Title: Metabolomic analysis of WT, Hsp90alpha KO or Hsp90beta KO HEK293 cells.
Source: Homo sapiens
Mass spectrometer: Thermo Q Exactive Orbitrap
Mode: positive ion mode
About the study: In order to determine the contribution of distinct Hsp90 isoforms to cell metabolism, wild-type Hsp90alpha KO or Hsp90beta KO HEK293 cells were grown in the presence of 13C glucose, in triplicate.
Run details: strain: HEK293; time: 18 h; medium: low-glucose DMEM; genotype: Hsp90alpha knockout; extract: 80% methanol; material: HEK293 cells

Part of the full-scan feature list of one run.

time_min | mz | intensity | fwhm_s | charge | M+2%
8.59 | 106.046 | 2.9e4 | 9 | - | -
8.59 | 123.092 | 2.8e4 | 22 | - | -
8.61 | 95.060 | 3.8e5 | 9 | - | -
8.61 | 162.101 | 1.0e5 | 12 | - | -
8.61 | 390.097 | 8.0e4 | 13 | - | -
8.61 | 168.099 | 6.7e4 | 11 | - | -
8.61 | 172.060 | 5.6e4 | 26 | - | -
8.61 | 155.081 | 4.7e4 | 55 | - | -
8.61 | 233.063 | 4.6e4 | 13 | - | -
8.61 | 229.227 | 4.3e4 | 87 | - | -
8.61 | 304.248 | 3.8e4 | 54 | - | -
8.61 | 242.019 | 3.5e4 | 21 | - | -
8.61 | 113.107 | 3.4e4 | 23 | - | -
8.61 | 181.163 | 3.3e4 | 27 | - | -
8.61 | 94.065 | 3.3e4 | 76 | - | -
8.61 | 262.981 | 3.1e4 | 9 | - | -
8.63 | 223.058 | 1.3e5 | 55 | - | -
8.63 | 267.071 | 7.0e4 | 11 | - | -
8.63 | 349.070 | 6.3e4 | 16 | - | -
8.63 | 305.172 | 6.2e4 | 82 | - | -
8.63 | 552.126 | 6.1e4 | 10 | - | -
8.63 | 173.128 | 5.9e4 | 26 | - | -
8.63 | 429.101 | 5.5e4 | 13 | - | -
8.63 | 207.078 | 5.2e4 | 30 | - | -
8.63 | 266.109 | 5.1e4 | 13 | - | -
8.63 | 320.065 | 4.2e4 | 23 | - | -
8.63 | 529.134 | 3.6e4 | 12 | - | -
8.63 | 172.169 | 3.1e4 | 28 | - | -
8.63 | 504.126 | 3.1e4 | 6 | - | -
8.63 | 156.138 | 2.9e4 | 55 | - | -
8.65 | 343.234 | 3.2e5 | 17 | 1 | -
8.65 | 144.048 | 3.2e5 | 13 | - | -
8.65 | 233.051 | 1.3e5 | 25 | - | -
8.65 | 105.104 | 6.9e4 | 7 | - | -
8.65 | 257.124 | 6.8e4 | 13 | - | -
8.65 | 185.021 | 6.7e4 | 66 | - | -
8.65 | 117.102 | 5.7e4 | 97 | - | -
8.65 | 227.043 | 5.6e4 | 15 | - | -
8.65 | 540.087 | 5.2e4 | 12 | - | -
8.65 | 263.061 | 3.5e4 | 28 | - | -
8.65 | 138.086 | 3.3e4 | 59 | - | -
8.65 | 153.102 | 3.0e4 | 73 | - | -
8.65 | 167.089 | 3.0e4 | 52 | - | -
8.67 | 95.060 | 3.5e5 | 9 | - | -
8.67 | 119.049 | 2.1e5 | 16 | - | -
8.67 | 182.072 | 2.0e5 | 15 | - | -
8.67 | 305.098 | 1.3e5 | 22 | - | -
8.67 | 530.144 | 1.2e5 | 11 | - | -
8.67 | 423.083 | 1.2e5 | 18 | - | -
8.67 | 182.068 | 9.0e4 | 11 | - | -
8.67 | 442.128 | 7.9e4 | 10 | - | -
8.67 | 118.065 | 7.9e4 | 16 | - | -
8.67 | 518.106 | 5.8e4 | 15 | - | -
8.67 | 179.064 | 5.2e4 | 45 | - | -
8.67 | 496.123 | 4.4e4 | 13 | - | -
8.67 | 370.160 | 3.8e4 | 7 | - | -
8.67 | 234.098 | 3.6e4 | 52 | - | -
8.67 | 626.138 | 3.4e4 | 12 | - | -
8.67 | 185.088 | 3.2e4 | 11 | - | -
8.67 | 329.159 | 3.0e4 | 36 | - | -
8.67 | 135.101 | 3.0e4 | 11 | - | -
8.69 | 401.102 | 2.1e5 | 15 | 1 | -
8.69 | 395.080 | 1.4e5 | 17 | 1 | -
8.69 | 164.070 | 1.1e5 | 18 | - | -
8.69 | 385.136 | 9.3e4 | 12 | - | -
8.69 | 581.165 | 7.6e4 | 13 | - | -
8.69 | 592.119 | 6.3e4 | 17 | - | -
8.69 | 213.142 | 5.9e4 | 80 | - | -
8.69 | 604.157 | 4.9e4 | 11 | - | -
8.69 | 220.037 | 4.2e4 | 13 | - | -
8.69 | 160.076 | 4.2e4 | 13 | - | -
8.69 | 195.123 | 4.0e4 | 79 | - | -
8.69 | 400.091 | 3.9e4 | 17 | - | -
8.69 | 279.038 | 3.8e4 | 26 | - | -
8.69 | 392.130 | 3.5e4 | 11 | - | -
8.69 | 240.065 | 3.2e4 | 54 | - | -
8.69 | 199.180 | 3.1e4 | 41 | - | -
8.69 | 598.134 | 3.0e4 | 5 | - | -
8.71 | 204.063 | 2.2e5 | 12 | - | -
8.71 | 280.049 | 2.1e5 | 25 | - | -
8.71 | 582.175 | 1.7e5 | 11 | 1 | -
8.71 | 321.075 | 1.4e5 | 22 | - | -
8.71 | 548.155 | 1.3e5 | 12 | 1 | -
8.71 | 566.198 | 1.2e5 | 11 | 1 | -
8.71 | 302.081 | 7.5e4 | 22 | - | -
8.71 | 107.049 | 5.9e4 | 15 | - | -
8.71 | 461.122 | 5.9e4 | 16 | - | -
8.71 | 118.122 | 5.7e4 | 91 | - | -
8.71 | 302.121 | 5.1e4 | 13 | - | -
8.71 | 406.182 | 5.0e4 | 30 | - | -
8.71 | 91.054 | 4.9e4 | 13 | - | -
8.71 | 135.055 | 4.9e4 | 79 | - | -
8.71 | 264.071 | 4.7e4 | 21 | - | -
8.71 | 151.087 | 4.3e4 | 16 | - | -
8.71 | 576.141 | 3.9e4 | 12 | - | -
8.71 | 145.134 | 3.8e4 | 33 | - | -
8.71 | 111.092 | 3.5e4 | 59 | - | -
8.71 | 270.144 | 3.4e4 | 15 | - | -
8.71 | 291.640 | 2.8e4 | 39 | - | -
8.73 | 223.107 | 3.6e5 | 16 | 1 | -
8.73 | 389.063 | 1.9e5 | 17 | 1 | -
8.73 | 250.051 | 1.9e5 | 20 | - | -
8.73 | 183.078 | 1.9e5 | 17 | - | -
8.73 | 532.177 | 1.5e5 | 15 | 1 | -
8.73 | 137.060 | 1.1e5 | 15 | - | -
8.73 | 351.103 | 7.3e4 | 17 | 1 | -
8.73 | 208.075 | 7.2e4 | 50 | - | -
8.73 | 554.159 | 7.2e4 | 15 | - | -
8.73 | 445.145 | 5.9e4 | 13 | - | -
8.73 | 363.155 | 5.5e4 | 10 | - | -
8.73 | 600.283 | 3.6e4 | 15 | - | -
8.73 | 280.090 | 3.5e4 | 11 | - | -
8.73 | 464.161 | 3.3e4 | 19 | - | -
8.73 | 331.002 | 3.2e4 | 62 | - | -
8.73 | 149.023 | 3.2e4 | 55 | - | -
8.73 | 263.073 | 3.0e4 | 11 | - | -
8.73 | 202.107 | 3.0e4 | 27 | - | -
8.73 | 552.080 | 3.0e4 | 9 | - | -
8.75 | 227.064 | 2.8e5 | 11 | - | -
8.75 | 146.081 | 2.1e5 | 17 | - | -
8.75 | 442.179 | 1.4e5 | 23 | 1 | -
8.75 | 308.141 | 1.3e5 | 15 | - | -
8.75 | 558.098 | 9.6e4 | 15 | - | -
8.75 | 570.137 | 7.5e4 | 15 | - | -
8.75 | 582.272 | 4.7e4 | 22 | - | -
8.75 | 249.045 | 3.9e4 | 16 | - | -
8.75 | 337.070 | 3.8e4 | 10 | - | -
8.75 | 386.155 | 3.6e4 | 6 | - | -
8.75 | 311.983 | 3.5e4 | 20 | - | -
8.75 | 109.076 | 3.1e4 | 80 | - | -
8.77 | 156.102 | 1.2e5 | 16 | - | -
8.77 | 205.082 | 6.3e4 | 16 | - | -
8.77 | 136.043 | 6.2e4 | 16 | - | -
8.77 | 158.037 | 6.0e4 | 84 | - | -
8.77 | 235.080 | 5.8e4 | 16 | - | -
8.77 | 547.144 | 5.5e4 | 16 | - | -
8.77 | 124.024 | 5.1e4 | 64 | - | -
8.77 | 167.081 | 4.9e4 | 53 | - | -
8.77 | 184.045 | 4.2e4 | 47 | - | -
8.77 | 314.238 | 4.1e4 | 39 | - | -
8.77 | 182.100 | 3.6e4 | 12 | - | -
8.77 | 428.163 | 3.2e4 | 27 | - | -
8.77 | 213.123 | 3.0e4 | 25 | - | -
8.77 | 286.119 | 2.9e4 | 7 | - | -
8.79 | 355.042 | 4.0e5 | 11 | 1 | -
8.79 | 333.060 | 2.2e5 | 11 | 1 | -
8.79 | 339.065 | 1.5e5 | 11 | 1 | -
8.79 | 129.066 | 1.4e5 | 15 | - | -
8.79 | 416.163 | 1.4e5 | 11 | 1 | -
8.79 | 373.085 | 6.4e4 | 16 | - | -
8.79 | 193.143 | 4.8e4 | 88 | - | -
8.79 | 148.060 | 4.0e4 | 19 | - | -
8.79 | 134.060 | 3.9e4 | 30 | - | -
8.79 | 498.157 | 3.8e4 | 9 | - | -
8.79 | 81.053 | 3.7e4 | 117 | - | -
8.79 | 251.185 | 3.2e4 | 59 | - | -
8.79 | 148.039 | 2.9e4 | 30 | - | -
8.81 | 361.059 | 2.0e5 | 12 | - | -
8.81 | 514.134 | 1.1e5 | 11 | 1 | -
8.81 | 339.077 | 1.0e5 | 10 | - | -
8.81 | 268.060 | 9.0e4 | 16 | - | -
8.81 | 199.039 | 7.8e4 | 55 | - | -
8.81 | 207.998 | 7.6e4 | 22 | - | -
8.81 | 524.078 | 6.0e4 | 9 | - | -
8.81 | 161.092 | 5.8e4 | 20 | - | -
8.81 | 183.061 | 5.0e4 | 50 | - | -
8.81 | 366.070 | 4.7e4 | 17 | - | -
8.81 | 162.014 | 4.2e4 | 15 | - | -
8.81 | 230.051 | 4.2e4 | 14 | - | -
8.81 | 542.120 | 4.0e4 | 9 | - | -
8.81 | 236.073 | 3.3e4 | 45 | - | -
8.81 | 207.159 | 3.2e4 | 57 | - | -
8.81 | 96.064 | 2.8e4 | 57 | - | -
8.83 | 182.032 | 1.9e5 | 197 | - | -
8.83 | 228.098 | 6.5e4 | 11 | - | -
8.83 | 403.112 | 5.8e4 | 10 | - | -
8.83 | 203.223 | 4.6e4 | 35 | - | -
8.83 | 144.081 | 3.7e4 | 26 | - | -
8.83 | 457.190 | 3.4e4 | 7 | - | -
8.83 | 258.108 | 3.0e4 | 10 | - | -
8.85 | 394.182 | 1.3e5 | 15 | 1 | -
8.85 | 327.080 | 4.1e4 | 20 | - | -
8.85 | 98.975 | 3.9e4 | 44 | - | -
8.85 | 206.060 | 3.8e4 | 17 | - | -
8.87 | 140.002 | 2.9e5 | 193 | - | -
8.87 | 225.072 | 1.5e5 | 55 | - | -
8.87 | 420.197 | 1.4e5 | 49 | 1 | -
8.87 | 134.081 | 1.3e5 | 18 | - | -
8.87 | 167.048 | 1.3e5 | 179 | - | -
8.87 | 166.051 | 1.0e5 | 53 | - | -
8.87 | 268.010 | 6.9e4 | 14 | - | -
8.87 | 287.055 | 4.8e4 | 16 | - | -
8.87 | 252.033 | 3.8e4 | 16 | - | -
8.87 | 309.037 | 3.7e4 | 9 | - | -
8.87 | 284.143 | 3.3e4 | 14 | - | -
8.89 | 95.060 | 3.5e5 | 53 | - | -
8.89 | 244.129 | 1.6e5 | 13 | - | -
8.89 | 302.031 | 7.8e4 | 26 | - | -
8.89 | 343.057 | 6.5e4 | 29 | - | -
8.89 | 199.169 | 3.1e4 | 47 | - | -
